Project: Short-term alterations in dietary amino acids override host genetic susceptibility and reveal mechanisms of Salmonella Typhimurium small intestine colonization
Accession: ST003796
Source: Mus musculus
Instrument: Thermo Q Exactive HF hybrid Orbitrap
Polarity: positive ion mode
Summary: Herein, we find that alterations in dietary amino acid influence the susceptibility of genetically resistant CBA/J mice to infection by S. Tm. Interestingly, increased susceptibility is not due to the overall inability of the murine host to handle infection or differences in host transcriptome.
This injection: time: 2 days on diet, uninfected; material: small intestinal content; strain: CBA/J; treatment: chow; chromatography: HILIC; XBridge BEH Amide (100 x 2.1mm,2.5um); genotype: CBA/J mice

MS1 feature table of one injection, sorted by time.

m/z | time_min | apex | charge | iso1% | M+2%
208.0639 | 3.70 | 6.3e5 | - | - | -
129.0726 | 3.70 | 5.2e5 | - | - | -
211.1482 | 3.70 | 4.4e5 | - | - | -
179.0856 | 3.70 | 4.4e5 | - | - | -
537.3275 | 3.70 | 1.8e6 | - | - | -
1049.1185 | 3.70 | 1.6e6 | - | - | -
319.2421 | 3.70 | 7.0e5 | - | - | -
130.0977 | 3.71 | 3.4e6 | - | - | -
1041.6063 | 3.71 | 1.1e6 | - | - | -
112.0868 | 3.72 | 5.4e5 | - | - | -
533.5575 | 3.72 | 4.5e5 | - | - | -
1034.5938 | 3.73 | 2.9e6 | - | - | -
1040.6051 | 3.73 | 2.7e6 | 2 | 71 | -
530.2193 | 3.73 | 1.6e6 | - | - | -
536.4592 | 3.73 | 1.5e6 | - | - | -
199.1482 | 3.73 | 7.4e5 | - | - | -
70.0652 | 3.73 | 6.9e5 | - | - | -
530.2058 | 3.73 | 6.7e5 | - | - | -
119.0855 | 3.73 | 6.5e5 | - | - | -
531.2138 | 3.73 | 4.3e5 | - | - | -
104.1070 | 3.74 | 3.2e6 | - | - | -
133.5799 | 3.74 | 1.2e6 | - | - | -
533.2730 | 3.74 | 1.0e6 | 1 | 28 | -
183.1170 | 3.74 | 9.2e5 | - | - | -
515.3160 | 3.74 | 7.8e5 | - | - | -
533.3786 | 3.74 | 7.0e5 | 1 | 28 | -
114.6190 | 3.74 | 1.6e6 | - | - | -
1032.0917 | 3.74 | 1.2e6 | 1 | 38 | -
559.3407 | 3.74 | 1.1e6 | - | - | -
1035.5943 | 3.74 | 9.2e5 | - | - | -
533.2878 | 3.74 | 8.6e5 | - | - | -
114.7305 | 3.74 | 8.0e5 | - | - | -
171.1169 | 3.74 | 7.1e5 | - | - | -
141.0699 | 3.74 | 5.8e5 | - | - | -
116.5108 | 3.74 | 4.9e5 | - | - | -
337.2525 | 3.75 | 1.3e6 | - | - | -
126.0220 | 3.75 | 1.2e6 | - | - | -
507.1133 | 3.75 | 6.5e5 | 1 | 32 | -
115.0542 | 3.75 | 4.3e5 | - | - | -
537.4709 | 3.75 | 5.0e5 | - | - | -
1040.1037 | 3.76 | 2.3e6 | - | - | -
500.2948 | 3.76 | 2.2e6 | - | - | -
227.1430 | 3.76 | 9.9e5 | - | - | -
128.0620 | 3.76 | 8.0e5 | - | - | -
142.0778 | 3.76 | 6.3e5 | - | - | -
516.2765 | 3.76 | 5.9e5 | - | - | -
213.1638 | 3.76 | 4.8e5 | - | - | -
157.1013 | 3.76 | 9.3e5 | - | - | -
1042.1066 | 3.76 | 7.1e5 | - | - | -
199.1482 | 3.77 | 5.7e5 | - | - | -
519.2980 | 3.77 | 1.1e6 | - | - | -
91.0546 | 3.77 | 7.0e5 | - | - | -
533.3483 | 3.77 | 3.3e6 | - | - | -
464.2633 | 3.79 | 7.5e5 | - | - | -
533.2680 | 3.79 | 6.6e5 | - | - | -
467.2502 | 3.79 | 4.5e5 | - | - | -
533.2881 | 3.80 | 7.9e5 | - | - | -
533.3772 | 3.81 | 7.9e5 | - | - | -
533.3496 | 3.81 | 2.4e6 | 1 | 32 | -
533.2738 | 3.81 | 4.6e5 | - | - | -
196.0970 | 3.82 | 4.4e5 | - | - | -
74.0964 | 3.84 | 1.5e6 | - | - | -
534.3524 | 3.85 | 4.8e5 | - | - | -
414.1971 | 3.85 | 3.6e5 | - | - | -
531.3100 | 3.86 | 2.1e6 | - | - | -
106.1112 | 3.86 | 9.1e5 | - | - | -
316.2231 | 3.86 | 8.9e5 | - | - | -
104.3778 | 3.87 | 3.6e5 | - | - | -
538.2805 | 3.88 | 1.3e6 | - | - | -
364.2229 | 3.88 | 6.4e5 | 1 | 28 | -
229.1184 | 3.88 | 5.6e5 | - | - | -
103.8373 | 3.88 | 4.5e5 | - | - | -
228.0689 | 3.88 | 6.9e5 | 1 | 18 | -
166.0724 | 3.88 | 6.7e5 | - | - | -
427.2916 | 3.88 | 7.2e5 | - | - | -
532.3139 | 3.88 | 6.8e5 | - | - | -
103.8385 | 3.89 | 9.8e5 | - | - | -
104.3766 | 3.89 | 9.6e5 | - | - | -
447.0921 | 3.89 | 6.7e5 | - | - | -
116.0705 | 3.90 | 3.8e5 | - | - | -
298.1145 | 3.90 | 2.0e6 | 1 | 14 | -
265.1546 | 3.91 | 1.1e6 | 1 | 17 | -
104.1092 | 3.91 | 2.1e6 | - | - | -
377.1454 | 3.91 | 7.1e5 | - | - | -
512.3448 | 3.91 | 4.5e5 | 1 | 44 | -
514.2832 | 3.91 | 3.7e5 | - | - | -
573.3245 | 3.91 | 3.5e5 | 1 | 27 | -
336.1375 | 3.92 | 1.2e6 | - | - | -
104.1109 | 3.92 | 1.2e6 | - | - | -
261.0904 | 3.92 | 3.5e5 | - | - | -
74.0964 | 3.92 | 2.7e6 | - | - | -
104.1097 | 3.92 | 1.9e6 | - | - | -
104.1117 | 3.92 | 8.8e5 | - | - | -
104.1054 | 3.93 | 2.2e6 | - | - | -
539.2841 | 3.93 | 3.9e5 | - | - | -
231.1704 | 3.95 | 1.7e6 | - | - | -
502.3235 | 3.95 | 3.9e5 | - | - | -
148.1333 | 3.95 | 3.4e6 | - | - | -
601.3556 | 3.95 | 5.3e5 | 1 | 40 | -
102.1279 | 3.95 | 4.5e5 | - | - | -
619.4099 | 3.95 | 3.7e5 | 1 | 29 | -
76.0758 | 3.97 | 1.1e6 | - | - | -
561.3567 | 3.97 | 9.9e5 | - | - | -
160.1333 | 3.98 | 6.3e5 | - | - | -
74.0964 | 3.99 | 2.1e6 | - | - | -
104.1091 | 3.99 | 3.7e5 | - | - | -
574.3520 | 3.99 | 2.7e6 | 1 | 32 | 6
76.0758 | 4.01 | 3.4e6 | - | - | -
213.1016 | 4.01 | 5.1e5 | 1 | 6 | -
92.0372 | 4.02 | 8.7e5 | - | - | -
118.0862 | 4.02 | 4.2e5 | 1 | 10 | -
721.5065 | 4.03 | 4.2e5 | 1 | 51 | -
76.0758 | 4.04 | 3.2e6 | 1 | 4 | -
293.1131 | 4.04 | 6.1e5 | 1 | 15 | -
519.3099 | 4.06 | 1.4e6 | - | - | -
196.0970 | 4.07 | 5.8e5 | - | - | -
74.0964 | 4.09 | 2.2e6 | - | - | -
797.4680 | 4.10 | 2.1e6 | 1 | 44 | 12
140.0707 | 4.11 | 1.3e6 | - | - | -
819.4498 | 4.12 | 3.6e5 | 1 | 50 | 13
74.0964 | 4.12 | 2.8e6 | - | - | -
565.1552 | 4.12 | 1.6e6 | 1 | 28 | 6
520.3135 | 4.12 | 4.1e5 | - | - | -
140.0707 | 4.13 | 2.8e6 | - | - | -
496.2727 | 4.13 | 4.0e5 | 1 | 31 | -
302.2074 | 4.14 | 3.5e5 | 1 | 15 | -
372.1765 | 4.15 | 6.3e5 | 1 | 19 | -
286.1398 | 4.15 | 1.3e6 | - | - | -
160.1082 | 4.15 | 4.3e5 | - | - | -
362.1920 | 4.17 | 7.4e5 | 1 | 16 | -
304.1755 | 4.19 | 1.8e6 | 1 | 16 | -
383.1924 | 4.19 | 4.5e5 | - | - | -
74.0964 | 4.19 | 3.2e6 | - | - | -
74.0964 | 4.20 | 3.3e6 | - | - | -
112.0505 | 4.21 | 2.2e6 | 1 | 5 | -
578.2797 | 4.21 | 1.0e6 | 1 | 27 | -
114.0662 | 4.21 | 1.3e6 | - | - | -
514.2835 | 4.21 | 5.0e5 | 1 | 30 | -
270.1924 | 4.22 | 1.8e6 | 1 | 14 | -
434.3265 | 4.22 | 1.7e6 | 1 | 28 | 4
467.2501 | 4.23 | 1.4e6 | 1 | 23 | -
112.0505 | 4.23 | 2.1e6 | - | - | -
154.0724 | 4.24 | 6.4e5 | 1 | 6 | -
316.2231 | 4.24 | 4.0e5 | - | - | -
549.3205 | 4.25 | 8.5e5 | - | - | -
489.2319 | 4.25 | 4.0e5 | 1 | 25 | -
359.1349 | 4.25 | 1.0e6 | 1 | 19 | -
137.0459 | 4.26 | 8.2e5 | - | - | -
230.1025 | 4.26 | 9.1e5 | - | - | -
228.0979 | 4.26 | 4.7e5 | - | - | -
141.0340 | 4.26 | 1.6e6 | - | - | -
160.1333 | 4.26 | 1.1e6 | - | - | -
366.1812 | 4.26 | 4.6e5 | - | - | -
668.4003 | 4.26 | 3.7e5 | 1 | 41 | 9
112.0505 | 4.27 | 1.6e6 | - | - | -
328.2230 | 4.27 | 9.5e5 | - | - | -
90.0917 | 4.27 | 8.4e5 | - | - | -
132.1132 | 4.27 | 5.6e5 | 1 | 6 | -
656.1820 | 4.27 | 4.2e5 | - | - | -
137.0459 | 4.27 | 1.6e6 | - | - | -
295.1654 | 4.27 | 1.4e6 | 1 | 16 | -
265.1547 | 4.28 | 3.0e6 | 1 | 15 | -
533.2723 | 4.29 | 1.7e6 | 1 | 30 | 6
626.1715 | 4.29 | 3.5e5 | - | - | -
475.0872 | 4.30 | 4.2e5 | - | - | -
74.0965 | 4.31 | 3.2e6 | - | - | -
254.1387 | 4.31 | 6.6e5 | - | - | -
271.0601 | 4.32 | 3.6e5 | - | - | -
526.3140 | 4.33 | 1.3e6 | 1 | 27 | -
447.0922 | 4.33 | 1.0e6 | - | - | -
511.2917 | 4.33 | 5.3e5 | 1 | 34 | -
269.0881 | 4.34 | 1.5e6 | 1 | 12 | -
273.0762 | 4.35 | 2.4e6 | - | - | -
295.0582 | 4.35 | 1.3e6 | - | - | -
291.0700 | 4.35 | 7.6e5 | 1 | 13 | -
541.1571 | 4.35 | 4.1e5 | 1 | 25 | -
183.1130 | 4.35 | 3.8e5 | 1 | 12 | -
161.1366 | 4.36 | 2.1e6 | - | - | -
74.0964 | 4.37 | 3.4e6 | - | - | -
319.1765 | 4.37 | 4.2e5 | 1 | 23 | -
127.1230 | 4.37 | 5.7e5 | - | - | -
332.1244 | 4.38 | 1.1e6 | 1 | 14 | -
328.1363 | 4.39 | 6.5e5 | 1 | 14 | -
219.1817 | 4.39 | 4.0e5 | 1 | 11 | -
74.0964 | 4.41 | 3.4e6 | - | - | -
132.1020 | 4.41 | 6.1e5 | 1 | 8 | -
134.1176 | 4.42 | 3.9e5 | - | - | -
170.0813 | 4.43 | 3.7e5 | - | - | -
192.0881 | 4.43 | 1.5e6 | - | - | -
336.1917 | 4.43 | 5.0e5 | 1 | 26 | -
516.1172 | 4.44 | 4.1e5 | - | - | -
173.1399 | 4.44 | 1.3e6 | - | - | -
138.0551 | 4.45 | 2.5e6 | - | - | -
74.0964 | 4.46 | 3.3e6 | - | - | -
332.2179 | 4.47 | 4.4e5 | - | - | -
256.0638 | 4.48 | 5.4e5 | 1 | 13 | -
332.1815 | 4.48 | 7.0e5 | - | - | -
230.1582 | 4.48 | 1.1e6 | 1 | 6 | -
404.1487 | 4.48 | 5.1e5 | 1 | 15 | -
314.0917 | 4.49 | 1.5e6 | 1 | 12 | 6
150.0776 | 4.49 | 1.0e6 | 1 | 6 | -
302.1499 | 4.49 | 6.4e5 | 1 | 20 | 12
192.0881 | 4.50 | 2.7e6 | - | - | -
271.1288 | 4.50 | 4.8e5 | 1 | 13 | -
183.0687 | 4.50 | 3.6e5 | - | - | -
234.0874 | 4.50 | 3.6e5 | - | - | -
114.0662 | 4.50 | 6.9e5 | - | - | -
116.0818 | 4.51 | 2.1e6 | 1 | 5 | -
120.1019 | 4.51 | 1.7e6 | 1 | 7 | -
385.1605 | 4.51 | 2.1e6 | 1 | 18 | -
285.0755 | 4.51 | 1.8e6 | 1 | 18 | -
362.2172 | 4.51 | 1.1e6 | 1 | 17 | -
268.1040 | 4.51 | 5.1e5 | - | - | -
528.2992 | 4.51 | 1.2e6 | 1 | 28 | -
568.2915 | 4.51 | 1.1e6 | 1 | 27 | -
420.2228 | 4.51 | 9.1e5 | - | - | -
492.2778 | 4.51 | 3.7e5 | 1 | 37 | -
465.2345 | 4.51 | 3.6e5 | - | - | -
475.1348 | 4.52 | 6.8e5 | 1 | 26 | -
242.1136 | 4.52 | 5.2e5 | 1 | 13 | -
319.2016 | 4.52 | 4.8e5 | - | - | -
510.2886 | 4.52 | 4.6e5 | - | - | -
188.0919 | 4.53 | 7.0e5 | - | - | -
180.0656 | 4.53 | 4.5e5 | - | - | -
255.0650 | 4.53 | 3.0e6 | 1 | 17 | -
139.0584 | 4.54 | 9.0e5 | 1 | 6 | -
327.1703 | 4.54 | 3.6e5 | - | - | -
102.1279 | 4.54 | 5.2e5 | - | - | -
711.0697 | 4.55 | 1.2e6 | - | - | -
700.3862 | 4.55 | 6.6e5 | 2 | 64 | -
709.0728 | 4.55 | 5.9e5 | - | - | -
532.2940 | 4.58 | 1.0e6 | - | - | -
717.0609 | 4.58 | 6.3e5 | 1 | 8 | 42
713.0668 | 4.58 | 1.4e6 | 1 | 16 | 79
126.0220 | 4.59 | 4.4e5 | - | - | -
217.0973 | 4.59 | 6.2e5 | 1 | 13 | -
549.3205 | 4.60 | 1.3e6 | 1 | 31 | 6
597.2874 | 4.60 | 6.5e5 | 1 | 28 | 10
177.0547 | 4.62 | 6.3e5 | 1 | 11 | -
349.1506 | 4.63 | 1.1e6 | - | - | -
207.0653 | 4.63 | 4.6e5 | 1 | 11 | -
154.0976 | 4.64 | 5.0e5 | - | - | -
348.1765 | 4.64 | 7.1e5 | 1 | 15 | -
448.1239 | 4.65 | 5.2e5 | 1 | 25 | -
670.3797 | 4.65 | 1.2e6 | 1 | 36 | 9
315.1663 | 4.65 | 6.1e5 | 1 | 13 | -
485.1192 | 4.65 | 5.5e5 | 1 | 28 | -
476.1553 | 4.65 | 5.5e5 | 1 | 24 | -
206.0926 | 4.65 | 4.0e5 | - | - | -
230.1137 | 4.65 | 4.0e5 | 1 | 15 | -
303.0646 | 4.65 | 8.0e5 | 1 | 11 | -
176.0556 | 4.65 | 7.7e5 | 1 | 7 | -
158.0450 | 4.65 | 5.7e5 | - | - | -
212.1031 | 4.66 | 9.7e5 | - | - | -
304.1768 | 4.67 | 5.6e5 | 1 | 16 | -
193.1086 | 4.67 | 6.2e5 | - | - | -
467.2502 | 4.67 | 5.6e5 | 1 | 23 | -
202.1075 | 4.69 | 1.2e6 | 1 | 10 | -
160.0970 | 4.69 | 4.6e5 | - | - | -
146.0925 | 4.69 | 2.4e6 | - | - | -
263.1391 | 4.69 | 1.3e6 | 1 | 15 | -
664.4004 | 4.70 | 6.4e5 | 1 | 33 | 8
74.0964 | 4.71 | 3.5e6 | - | - | -
225.1234 | 4.73 | 4.6e5 | 1 | 14 | -
278.1711 | 4.73 | 1.4e6 | 1 | 13 | -
120.0655 | 4.74 | 1.7e6 | 1 | 6 | -
277.1507 | 4.74 | 8.2e5 | 1 | 11 | -
255.0951 | 4.75 | 2.7e6 | 1 | 10 | -
330.1658 | 4.75 | 6.2e5 | 1 | 17 | -
487.2011 | 4.76 | 1.9e6 | - | - | -
191.0895 | 4.76 | 9.4e5 | - | - | -
617.4047 | 4.76 | 4.0e5 | 1 | 42 | -
441.3727 | 4.76 | 1.1e6 | 1 | 32 | -
767.4574 | 4.76 | 3.9e5 | 1 | 50 | 17
332.2179 | 4.76 | 1.7e6 | 1 | 16 | -
935.4972 | 4.76 | 7.3e5 | 1 | 55 | -
423.3620 | 4.76 | 7.2e5 | 1 | 34 | 8
930.5417 | 4.76 | 6.2e5 | 1 | 51 | 18
599.3942 | 4.76 | 4.1e5 | 1 | 43 | -
359.2287 | 4.76 | 3.8e5 | - | - | -
237.1346 | 4.77 | 4.4e5 | - | - | -
635.4153 | 4.77 | 3.7e5 | 1 | 35 | 12
440.2218 | 4.77 | 5.0e5 | - | - | -
437.2030 | 4.78 | 2.2e6 | 1 | 20 | 3
184.0718 | 4.78 | 7.4e5 | - | - | -
295.1652 | 4.79 | 1.8e6 | 1 | 16 | -
398.1921 | 4.79 | 1.1e6 | 1 | 18 | -
302.2073 | 4.79 | 1.1e6 | - | - | -
550.3236 | 4.79 | 5.6e5 | - | - | -
128.1309 | 4.79 | 5.4e5 | - | - | -
783.4125 | 4.79 | 5.1e5 | 2 | 58 | -
154.0612 | 4.79 | 4.8e5 | 1 | 8 | -
791.4243 | 4.79 | 4.3e5 | 2 | 88 | -
74.0964 | 4.81 | 3.5e6 | - | - | -
157.0761 | 4.82 | 6.4e5 | - | - | -
128.1309 | 4.82 | 2.1e6 | - | - | -
103.0543 | 4.82 | 1.8e6 | - | - | -
192.0928 | 4.82 | 5.7e5 | - | - | -
206.1006 | 4.83 | 3.2e6 | 1 | 6 | -
495.2812 | 4.83 | 1.1e6 | 1 | 27 | 5
146.0601 | 4.83 | 9.1e5 | 1 | 10 | -
527.0490 | 4.83 | 5.3e5 | 1 | 21 | -
144.0808 | 4.83 | 4.9e5 | - | - | -
159.0917 | 4.83 | 1.3e6 | - | - | -
782.9111 | 4.83 | 5.2e5 | - | - | -
358.1606 | 4.83 | 3.8e5 | - | - | -
409.1868 | 4.84 | 1.1e6 | 1 | 25 | -
209.1193 | 4.84 | 8.8e5 | 1 | 6 | -
189.0740 | 4.85 | 2.2e6 | 1 | 5 | -
118.0650 | 4.85 | 1.0e6 | - | - | -
242.1862 | 4.85 | 9.6e5 | - | - | -
399.2600 | 4.85 | 8.5e5 | - | - | -
288.1916 | 4.85 | 8.5e5 | - | - | -
431.1923 | 4.85 | 7.0e5 | - | - | -
166.0820 | 4.85 | 5.2e5 | - | - | -
189.0694 | 4.85 | 3.9e5 | - | - | -
530.2973 | 4.85 | 3.7e5 | - | - | -
184.1081 | 4.85 | 3.6e5 | - | - | -
132.0808 | 4.85 | 3.6e5 | - | - | -
412.2055 | 4.85 | 6.4e5 | 1 | 31 | -
477.2707 | 4.85 | 4.1e5 | 1 | 28 | -
227.0790 | 4.86 | 5.3e5 | 1 | 16 | -
405.1766 | 4.86 | 5.2e5 | 1 | 24 | -
348.1552 | 4.86 | 3.6e5 | - | - | -
173.1303 | 4.86 | 1.3e6 | - | - | -
219.0876 | 4.86 | 1.0e6 | 1 | 12 | -
201.0870 | 4.86 | 6.2e5 | - | - | -
245.1608 | 4.86 | 5.9e5 | 1 | 12 | -
526.2870 | 4.86 | 5.0e5 | - | - | -
392.1813 | 4.86 | 1.0e6 | 1 | 25 | -
566.1584 | 4.86 | 6.8e5 | - | - | -
91.0545 | 4.86 | 4.1e5 | - | - | -
433.1338 | 4.86 | 4.0e5 | 1 | 21 | -
617.2715 | 4.86 | 3.7e5 | - | - | -
149.0598 | 4.87 | 5.5e5 | - | - | -
421.2421 | 4.87 | 3.8e5 | - | - | -
103.0543 | 4.87 | 3.4e6 | 1 | 10 | -
145.1336 | 4.87 | 1.5e6 | - | - | -
127.1247 | 4.87 | 1.3e6 | - | - | -
186.0874 | 4.87 | 9.9e5 | 1 | 9 | -
366.1657 | 4.87 | 7.2e5 | 1 | 20 | -
273.1443 | 4.87 | 5.4e5 | - | - | -
587.1575 | 4.87 | 4.3e5 | 1 | 35 | -
301.1505 | 4.87 | 3.6e5 | 1 | 16 | -
131.0492 | 4.88 | 7.7e5 | - | - | -
565.1550 | 4.88 | 2.1e6 | - | - | -
524.2536 | 4.89 | 1.5e6 | - | - | -
587.1370 | 4.89 | 1.0e6 | - | - | -
173.1303 | 4.89 | 1.5e6 | 1 | 13 | 7
360.1916 | 4.89 | 5.1e5 | - | - | -
107.0491 | 4.89 | 4.7e5 | - | - | -
103.0543 | 4.90 | 2.7e6 | - | - | -
92.0372 | 4.90 | 5.6e5 | - | - | -
289.0892 | 4.90 | 3.7e5 | - | - | -
429.2706 | 4.91 | 8.0e5 | - | - | -
428.2043 | 4.91 | 6.5e5 | 1 | 20 | -
525.2573 | 4.91 | 4.6e5 | - | - | -
114.0662 | 4.91 | 4.5e5 | - | - | -
514.3235 | 4.91 | 8.8e5 | 1 | 27 | -
546.2356 | 4.91 | 6.4e5 | - | - | -
536.3054 | 4.91 | 3.7e5 | - | - | -
201.0982 | 4.94 | 4.5e5 | - | - | -
162.0761 | 4.95 | 6.1e5 | - | - | -
789.4501 | 4.95 | 3.8e5 | - | - | -
256.1767 | 4.95 | 2.3e6 | - | - | -
373.2444 | 4.95 | 7.4e5 | 1 | 19 | -
377.1487 | 4.96 | 3.8e5 | 1 | 16 | -
391.1586 | 4.97 | 6.3e5 | - | - | -
308.1967 | 4.97 | 5.8e5 | 1 | 20 | -
175.1442 | 4.98 | 3.8e5 | - | - | -
385.2443 | 4.98 | 4.6e5 | 1 | 19 | -
131.1179 | 4.99 | 6.2e5 | - | - | -
369.1767 | 5.00 | 8.0e5 | 1 | 18 | -
164.1282 | 5.00 | 6.9e5 | - | - | -
543.2183 | 5.00 | 5.3e5 | 1 | 27 | -
500.2713 | 5.00 | 8.4e5 | 1 | 28 | -
534.2958 | 5.01 | 4.2e5 | 1 | 30 | -
513.2378 | 5.01 | 4.0e5 | 1 | 22 | -
141.0659 | 5.01 | 1.5e6 | 1 | 7 | -
264.1423 | 5.01 | 7.7e5 | - | - | -
470.2973 | 5.01 | 4.7e5 | 1 | 23 | -
403.2186 | 5.01 | 1.8e6 | - | - | -
358.1970 | 5.01 | 8.1e5 | - | - | -
294.1058 | 5.01 | 7.4e5 | 1 | 13 | -
123.0552 | 5.01 | 4.0e5 | - | - | -
302.1498 | 5.02 | 1.7e6 | 1 | 17 | -
501.2078 | 5.02 | 4.0e5 | 1 | 26 | -
134.1062 | 5.02 | 3.9e5 | - | - | -
272.1240 | 5.02 | 1.3e6 | 1 | 13 | -
370.1131 | 5.03 | 8.7e5 | - | - | -
663.3882 | 5.03 | 5.1e5 | - | - | -
532.2938 | 5.03 | 4.0e5 | 1 | 33 | -
281.1495 | 5.03 | 1.1e6 | 1 | 16 | -
174.1126 | 5.03 | 4.0e5 | - | - | -
148.0605 | 5.04 | 1.2e6 | 1 | 6 | -
118.0862 | 5.04 | 1.6e6 | - | - | -
249.1267 | 5.04 | 7.8e5 | 1 | 15 | -
305.1455 | 5.04 | 8.4e5 | 1 | 13 | -
554.2068 | 5.04 | 4.5e5 | 1 | 20 | -
288.1917 | 5.04 | 3.9e5 | 1 | 14 | -
